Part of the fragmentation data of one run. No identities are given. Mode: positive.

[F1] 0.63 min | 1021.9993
-----
mz=642.7819 int=22
mz=667.6326 int=17
mz=709.6418 int=22
mz=788.0847 int=22
mz=804.5635 int=23
mz=838.6782 int=22
mz=944.0063 int=100
mz=944.9783 int=44
mz=945.0018 int=19
mz=945.0106 int=47
-----

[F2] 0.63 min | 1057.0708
-----
mz=134.9341 int=20
mz=136.0771 int=23
mz=782.6853 int=23
mz=821.5951 int=39
mz=884.5716 int=19
mz=943.6452 int=33
mz=943.9889 int=100
mz=944.9983 int=31
mz=946.0067 int=19
mz=1048.9381 int=21
-----

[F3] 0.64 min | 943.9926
-----
mz=107.9719 int=27
mz=237.1128 int=22
mz=604.7293 int=26
mz=628.7355 int=24
mz=632.7644 int=20
mz=666.7331 int=22
mz=715.8962 int=18
mz=730.6859 int=22
mz=734.6727 int=20
mz=944.0013 int=100
-----

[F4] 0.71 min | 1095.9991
-----
mz=59.9242 int=38
mz=134.9758 int=44
mz=135.0012 int=35
mz=175.0013 int=100
mz=176.9946 int=33
mz=302.9107 int=31
mz=808.6732 int=30
mz=835.8621 int=32
mz=919.0577 int=32
mz=1039.9138 int=38
-----

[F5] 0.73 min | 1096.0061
-----
mz=172.0568 int=32
mz=175.0029 int=100
mz=175.0722 int=27
mz=237.1160 int=29
mz=535.0219 int=22
mz=555.9534 int=29
mz=731.6604 int=30
mz=751.6121 int=27
mz=946.0134 int=24
mz=1033.5762 int=24
-----

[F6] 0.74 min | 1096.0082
-----
mz=147.0941 int=15
mz=174.8879 int=16
mz=175.0025 int=100
mz=175.0327 int=15
mz=176.0070 int=20
mz=176.9999 int=26
mz=759.3035 int=17
mz=856.6072 int=16
mz=1021.9247 int=14
mz=1022.8220 int=14
-----

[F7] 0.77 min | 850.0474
-----
mz=155.9822 int=23
mz=179.0181 int=26
mz=276.9738 int=27
mz=289.0032 int=26
mz=431.9468 int=29
mz=498.9499 int=26
mz=539.9636 int=32
mz=563.9551 int=25
mz=808.0082 int=100
mz=809.4149 int=25
-----

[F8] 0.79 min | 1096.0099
-----
mz=120.9889 int=15
mz=175.0043 int=100
mz=176.0056 int=13
mz=212.9753 int=16
mz=301.2157 int=13
mz=342.3941 int=12
mz=689.6526 int=12
mz=728.3151 int=11
mz=836.6736 int=17
mz=988.9312 int=11
-----

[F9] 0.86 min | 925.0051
-----
mz=565.9646 int=6
mz=657.9605 int=5
mz=677.9714 int=11
mz=789.9890 int=13
mz=922.0110 int=100
mz=923.0081 int=35
-----

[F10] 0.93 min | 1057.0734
-----
mz=136.0734 int=100
mz=137.0767 int=25
mz=411.8104 int=29
mz=525.9543 int=22
mz=528.8340 int=20
mz=928.0161 int=23
mz=943.9897 int=99
mz=944.9761 int=57
mz=945.0341 int=22
mz=945.1504 int=21
-----

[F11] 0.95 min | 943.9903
-----
mz=133.9810 int=36
mz=368.9388 int=25
mz=425.7848 int=23
mz=440.7568 int=24
mz=446.7818 int=21
mz=552.7293 int=28
mz=593.7234 int=33
mz=614.7505 int=24
mz=739.0330 int=22
mz=943.9966 int=100
-----

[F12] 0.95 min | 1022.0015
-----
mz=279.2209 int=36
mz=631.4586 int=39
mz=793.2339 int=32
mz=796.6740 int=51
mz=899.2062 int=33
mz=913.6536 int=41
mz=943.9943 int=100
mz=944.9925 int=47
mz=945.9766 int=30
mz=947.7220 int=28
-----

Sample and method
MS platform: maXis
Study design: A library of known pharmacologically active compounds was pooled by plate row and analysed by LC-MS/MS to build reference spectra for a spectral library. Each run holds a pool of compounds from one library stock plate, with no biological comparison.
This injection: extract: methanol; dose: 10 µM; run type: standard
Study: NIH Pharmacologically Active Library
